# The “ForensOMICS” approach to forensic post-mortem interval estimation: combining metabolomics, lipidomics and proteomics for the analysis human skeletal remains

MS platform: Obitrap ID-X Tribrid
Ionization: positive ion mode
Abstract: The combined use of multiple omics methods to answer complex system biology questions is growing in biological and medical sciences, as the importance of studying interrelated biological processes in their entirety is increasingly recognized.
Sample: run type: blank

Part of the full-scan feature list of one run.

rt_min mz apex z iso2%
6.85 661.488 1.9e5 - -
6.85 651.456 4.3e5 - -
6.85 448.338 3.8e5 2 -
6.85 887.609 3.5e5 - -
6.85 598.419 3.0e5 - -
6.85 392.374 2.9e5 - -
6.85 453.362 2.5e5 - -
6.85 674.501 2.3e5 - -
6.85 651.791 2.3e5 - -
6.85 492.866 2.3e5 - -
6.85 607.457 2.1e5 - -
6.85 521.385 1.8e5 - -
6.85 621.440 1.7e5 - -
6.86 924.139 5.2e5 - -
6.86 636.446 4.3e5 - -
6.86 622.440 4.2e5 - -
6.86 572.463 3.6e5 - -
6.86 436.400 3.5e5 - -
6.86 739.537 3.3e5 2 -
6.86 572.933 3.1e5 - -
6.86 613.096 3.0e5 - -
6.86 968.166 2.4e5 - -
6.86 686.541 2.3e5 - -
6.86 762.051 2.1e5 - -
6.86 906.699 1.9e5 - -
6.86 558.447 1.8e5 - -
6.86 823.075 1.8e5 - -
6.86 784.063 1.8e5 - -
6.86 469.361 4.7e5 - -
6.86 541.415 3.2e5 - -
6.86 683.501 2.5e5 - -
6.86 508.457 2.0e5 - -
6.86 378.332 1.9e5 - -
6.86 466.375 4.8e5 - -
6.86 423.388 3.5e5 - -
6.86 909.622 2.7e5 - -
6.86 642.112 2.6e5 - -
6.86 642.515 2.6e5 - -
6.86 612.505 2.5e5 - -
6.86 619.439 2.3e5 - -
6.86 520.333 2.0e5 - -
6.86 514.392 2.0e5 - -
6.86 575.413 1.9e5 - -
6.86 447.348 1.8e5 - -
6.86 487.361 1.7e5 - -
6.86 639.475 1.7e5 - -
6.86 406.353 1.7e5 - -
6.89 580.931 1.8e5 - -
6.93 783.562 3.7e5 - -
6.93 806.578 2.4e5 - -
6.93 685.566 2.4e5 - -
6.93 906.699 2.4e5 - -
6.93 587.424 2.1e5 - -
6.93 908.651 2.1e5 - -
6.93 575.413 2.0e5 - -
6.93 994.752 1.9e5 - -
6.93 845.088 1.9e5 - -
6.93 730.567 1.8e5 - -
6.94 594.947 4.5e5 - -
6.94 651.790 3.1e5 - -
6.94 1004.285 2.7e5 - -
6.95 866.098 4.9e5 2 -
6.95 583.410 4.5e5 - -
6.95 509.699 4.4e5 - -
6.95 612.427 4.0e5 3 -
6.95 536.404 3.1e5 - -
6.95 423.389 2.8e5 - -
6.95 641.778 2.6e5 - -
6.95 568.401 5.4e5 - -
6.95 510.401 4.9e5 - -
6.95 1096.793 4.9e5 - -
6.95 717.521 4.6e5 2 -
6.95 902.628 4.4e5 - -
6.95 651.485 3.9e5 2 -
6.95 822.573 3.9e5 2 -
6.95 924.641 3.9e5 - -
6.95 1025.299 3.8e5 - -
6.95 835.619 3.4e5 - -
6.95 673.999 3.4e5 - -
6.95 739.537 3.3e5 - -
6.95 967.664 3.1e5 - -
6.95 673.529 3.0e5 - -
6.95 514.376 3.0e5 2 -
6.95 568.479 3.0e5 - -
6.95 1141.822 2.9e5 - -
6.95 656.455 2.7e5 - -
6.95 801.062 2.6e5 - -
6.95 686.541 2.3e5 - -
6.95 762.051 2.2e5 - -
6.95 580.931 2.1e5 - -
6.95 563.431 2.1e5 2 -
6.95 656.495 2.1e5 - -
6.95 815.579 2.0e5 - -
6.95 498.400 1.9e5 - -
6.95 646.500 1.8e5 - -
6.95 784.064 1.7e5 - -
6.95 709.446 1.7e5 - -
6.97 569.404 1.9e5 - -
6.99 651.122 4.0e5 - -
6.99 748.569 1.9e5 - -
6.99 695.147 1.9e5 - -
6.99 558.918 1.9e5 - -
6.99 533.388 1.7e5 - -
7.01 554.393 3.0e5 - -
7.01 989.677 1.8e5 2 -
7.01 619.439 1.8e5 - -
7.01 903.129 1.7e5 - -
7.01 487.361 1.9e5 - -
7.02 598.489 3.6e5 - -
7.02 700.557 3.4e5 - -
7.02 510.034 2.9e5 - -
7.02 921.691 2.7e5 - -
7.02 607.458 2.7e5 2 -
7.02 642.515 2.5e5 - -
7.02 717.556 2.4e5 - -
7.02 531.387 2.1e5 - -
7.02 665.466 2.0e5 - -
7.02 627.771 2.0e5 - -
7.02 757.036 3.3e5 - -
7.02 968.166 2.8e5 - -
7.02 762.553 2.1e5 - -
7.03 932.137 2.1e5 - -
7.03 514.878 1.7e5 - -
7.04 539.384 5.1e5 - -
7.04 461.364 2.5e5 - -
7.04 578.748 2.1e5 - -
7.04 931.636 2.2e5 - -
7.05 575.413 2.7e5 - -
7.05 441.330 2.1e5 - -
7.05 695.481 2.0e5 - -
7.06 641.539 2.2e5 - -
7.06 903.129 1.9e5 - -
7.06 966.693 1.7e5 - -
7.09 570.421 4.6e5 - -
7.09 642.479 2.9e5 1 -
7.09 510.366 2.3e5 - -
7.09 607.458 2.3e5 - -
7.10 844.586 4.2e5 - -
7.10 640.536 4.1e5 - -
7.10 888.111 3.6e5 - -
7.10 757.036 3.2e5 - -
7.10 637.115 3.2e5 - -
7.10 946.655 2.9e5 - -
7.10 1170.855 2.6e5 - -
7.10 709.823 2.0e5 - -
7.10 1229.874 1.9e5 - -
7.10 521.385 1.9e5 - -
7.10 646.970 3.2e5 - -
7.11 686.471 2.2e5 - -
7.11 671.463 1.8e5 - -
7.11 848.309 4.6e5 1 29
7.11 744.583 3.9e5 - -
7.11 945.652 3.2e5 - -
7.11 1009.743 3.0e5 - -
7.11 881.116 2.2e5 - -
7.11 514.392 1.8e5 - -
7.14 865.596 4.9e5 - -
7.14 967.664 2.4e5 - -
7.14 705.514 2.2e5 - -
7.14 1126.828 2.0e5 - -
7.15 519.712 4.2e5 - -
7.15 528.908 1.8e5 - -
7.15 504.702 1.7e5 - -
7.16 888.612 2.0e5 - -
7.17 598.419 2.7e5 - -
7.17 815.078 3.8e5 - -
7.17 707.491 2.1e5 - -
7.18 878.641 5.4e5 - -
7.18 924.140 5.1e5 - -
7.18 1213.879 3.8e5 - -
7.18 760.541 3.8e5 - -
7.18 524.452 3.5e5 - -
7.18 773.618 3.4e5 - -
7.18 612.504 2.9e5 1 -
7.18 718.527 2.5e5 - -
7.18 686.541 2.2e5 - -
7.18 599.492 1.8e5 - -
7.18 539.719 2.6e5 - -
7.18 608.098 1.9e5 - -
7.19 583.076 5.4e5 - -
7.19 487.361 2.1e5 - -
7.19 578.413 4.7e5 - -
7.19 504.368 2.2e5 - -
7.20 624.957 2.4e5 - -
7.20 695.481 1.9e5 - -
7.20 967.665 2.5e5 - -
7.20 656.787 2.4e5 - -
7.20 463.343 2.0e5 - -
7.20 607.960 1.7e5 - -
7.22 666.467 3.0e5 - -
7.22 727.527 2.3e5 - -
7.22 661.488 2.2e5 - -
7.22 1096.792 3.7e5 1 27
7.22 1184.843 3.2e5 - -
7.22 575.413 2.8e5 - -
7.22 1228.871 2.5e5 1 -
7.22 583.745 2.4e5 - -
7.22 531.387 2.3e5 - -
7.22 866.599 2.2e5 - -
7.22 994.751 2.0e5 - -
7.22 641.778 1.9e5 - -
7.22 931.635 1.9e5 - -
7.22 762.552 1.7e5 - -
7.22 1008.740 4.7e5 - -
7.22 1081.801 4.6e5 1 -
7.22 880.615 4.6e5 - -
7.22 497.425 4.4e5 - -
7.22 1052.766 4.1e5 - -
7.22 817.644 3.9e5 - -
7.22 1140.818 3.8e5 1 -
7.22 598.489 3.7e5 - -
7.22 642.515 3.3e5 - -
7.22 965.717 3.3e5 - -
7.22 660.516 3.2e5 - -
7.22 465.378 3.2e5 - -
7.22 616.490 3.2e5 - -
7.22 480.426 2.9e5 - -
7.22 922.667 2.8e5 - -
7.22 864.624 2.8e5 - -
7.22 805.573 2.8e5 - -
7.22 833.639 2.7e5 - -
7.22 707.492 2.0e5 - -
7.22 783.562 2.0e5 2 -
7.22 619.439 2.0e5 - -
7.22 821.604 1.8e5 - -
7.22 577.415 1.7e5 - -
7.23 735.023 2.9e5 - -
7.23 564.072 2.3e5 - -
7.23 752.517 1.8e5 - -
7.23 910.124 2.7e5 - -
7.23 681.141 2.1e5 - -
7.23 378.332 2.0e5 - -
7.23 498.400 1.8e5 - -
7.24 629.972 2.3e5 - -
7.24 627.436 3.4e5 - -
7.24 534.721 2.0e5 - -
7.24 651.986 2.0e5 - -
7.25 504.368 2.6e5 - -
7.26 563.738 5.5e5 - -
7.26 838.217 4.2e5 - -
7.26 469.863 3.3e5 - -
7.26 508.326 1.7e5 - -
7.28 638.270 2.8e5 - -
7.28 568.442 2.5e5 - -
7.28 673.999 2.5e5 - -
7.28 946.654 2.4e5 - -
7.28 492.866 2.3e5 - -
7.28 586.451 2.0e5 - -
7.28 441.298 1.9e5 - -
7.30 607.764 4.9e5 - -
7.30 585.442 4.3e5 - -
7.30 379.362 2.8e5 - -
7.30 1185.848 2.3e5 - -
7.30 718.025 2.1e5 - -
7.30 806.077 1.7e5 - -
7.31 734.567 2.0e5 - -
7.31 888.613 1.8e5 - -
7.31 614.448 4.7e5 - -
7.31 504.702 2.3e5 - -
7.31 674.501 2.3e5 - -
7.31 848.592 1.9e5 - -
7.32 835.619 2.6e5 - -
7.32 990.179 2.2e5 - -
7.32 608.098 1.7e5 - -
7.32 695.148 1.8e5 - -
7.34 436.364 4.7e5 - -
7.34 1009.743 2.9e5 - -
7.34 837.090 2.9e5 - -
7.34 695.482 2.3e5 - -
7.34 656.788 2.0e5 - -
7.37 802.284 3.3e5 - -
7.38 613.095 2.4e5 - -
7.39 924.641 3.3e5 - -
7.39 803.285 2.4e5 - -
7.39 804.284 2.3e5 - -
7.39 655.211 2.2e5 - -
7.40 760.581 4.1e5 - -
7.40 654.211 3.9e5 - -
7.40 906.698 2.0e5 - -
7.40 656.209 1.8e5 - -
7.40 739.537 2.1e5 2 -
7.40 580.931 1.8e5 - -
7.41 967.664 2.1e5 - -
7.41 671.463 2.1e5 - -
7.43 695.511 2.6e5 - -
7.43 487.361 2.1e5 - -
7.43 619.439 1.7e5 - -
7.43 642.515 2.7e5 - -
7.43 607.458 2.6e5 - -
7.43 673.999 2.4e5 - -
7.43 575.413 2.3e5 - -
7.43 443.337 2.0e5 - -
7.45 681.141 2.1e5 - -
7.46 651.790 2.9e5 - -
7.46 761.583 2.5e5 - -
7.46 608.098 2.4e5 - -
7.47 931.635 1.9e5 - -
7.49 514.392 2.3e5 - -
7.49 646.970 3.5e5 - -
7.50 713.010 3.3e5 - -
7.50 695.511 2.8e5 - -
7.50 552.483 2.4e5 - -
7.50 727.527 2.4e5 - -
7.50 718.527 2.0e5 - -
7.50 752.516 1.8e5 - -
7.50 1008.740 4.5e5 - -
7.50 554.426 3.7e5 - -
7.50 666.131 3.7e5 - -
7.50 467.414 3.4e5 - -
7.50 510.033 3.3e5 3 -
7.50 656.454 2.9e5 3 -
7.50 700.557 2.8e5 1 -
7.50 568.442 2.7e5 - -
7.50 550.921 2.1e5 - -
7.50 950.725 2.1e5 - -
7.50 990.179 2.0e5 - -
7.50 745.587 1.8e5 - -
7.50 695.481 1.8e5 - -
7.50 946.654 1.8e5 2 -
7.50 1185.848 1.8e5 - -
7.50 638.973 5.3e5 - -
7.50 923.638 5.2e5 2 -
7.50 563.737 4.7e5 3 -
7.50 558.417 4.2e5 - -
7.50 492.364 3.5e5 - -
7.50 480.390 3.1e5 - -
7.50 392.374 3.0e5 - -
7.50 536.404 2.6e5 - -
7.50 514.376 2.3e5 2 -
7.50 639.474 2.0e5 - -
7.50 740.038 1.9e5 - -
7.51 640.536 4.0e5 1 -
7.51 524.452 3.4e5 - -
7.51 642.515 2.8e5 - -
7.51 661.488 2.4e5 - -
7.51 674.500 2.4e5 - -
7.51 696.012 2.2e5 - -
7.51 607.960 2.1e5 - -
7.51 514.422 2.1e5 - -
7.51 718.025 2.1e5 - -
7.51 1229.874 2.0e5 - -
7.51 555.466 1.8e5 - -
7.51 534.721 1.8e5 - -
7.51 542.425 1.7e5 - -
7.51 821.604 1.7e5 - -
7.51 966.693 1.7e5 - -
7.51 771.553 1.8e5 - -
7.52 410.789 4.0e5 - -
7.53 608.525 2.7e5 1 -
7.53 563.467 1.8e5 - -
7.53 379.014 3.1e5 - -
7.53 412.784 2.1e5 - -
7.56 597.751 4.9e5 - -
7.56 822.573 4.5e5 - -
7.56 717.521 4.4e5 - -
7.56 888.111 3.7e5 - -
7.56 1213.879 3.7e5 1 -
7.56 524.416 3.3e5 - -
7.56 665.797 3.3e5 - -
7.56 651.485 3.2e5 - -
7.56 511.440 2.9e5 - -
7.56 946.655 2.3e5 - -
7.56 717.556 2.3e5 - -
7.56 783.562 2.2e5 - -
7.56 686.541 2.1e5 - -
7.56 762.051 2.0e5 2 -
7.56 888.613 1.9e5 - -
7.56 740.038 1.7e5 - -
7.56 932.137 1.7e5 - -
7.57 656.787 3.3e5 - -
7.57 651.986 2.3e5 - -
7.57 695.147 2.0e5 - -
7.57 587.423 1.7e5 - -
7.58 578.748 2.9e5 - -
7.58 583.410 3.6e5 - -
7.58 410.789 1.9e5 - -
7.58 379.015 2.2e5 - -
7.59 641.778 3.1e5 - -
7.59 444.333 2.0e5 - -
7.59 931.636 1.7e5 - -
7.59 498.401 1.7e5 - -
7.59 762.051 1.7e5 - -
7.62 1099.318 2.0e5 - -
7.62 848.630 1.9e5 - -
7.62 619.439 1.9e5 - -
7.62 1106.334 1.8e5 - -
7.62 707.492 1.8e5 - -
7.63 612.761 3.6e5 - -
7.63 519.377 4.7e5 - -
7.65 569.069 3.7e5 - -
7.65 504.702 1.8e5 - -
7.66 749.540 2.5e5 - -
7.66 513.843 3.6e5 - -
7.67 593.089 4.4e5 - -
7.67 924.641 2.5e5 - -
7.67 626.620 2.1e5 - -
7.67 602.474 1.9e5 - -
7.67 790.551 1.8e5 - -
7.67 520.333 1.8e5 - -
7.67 629.973 1.7e5 - -
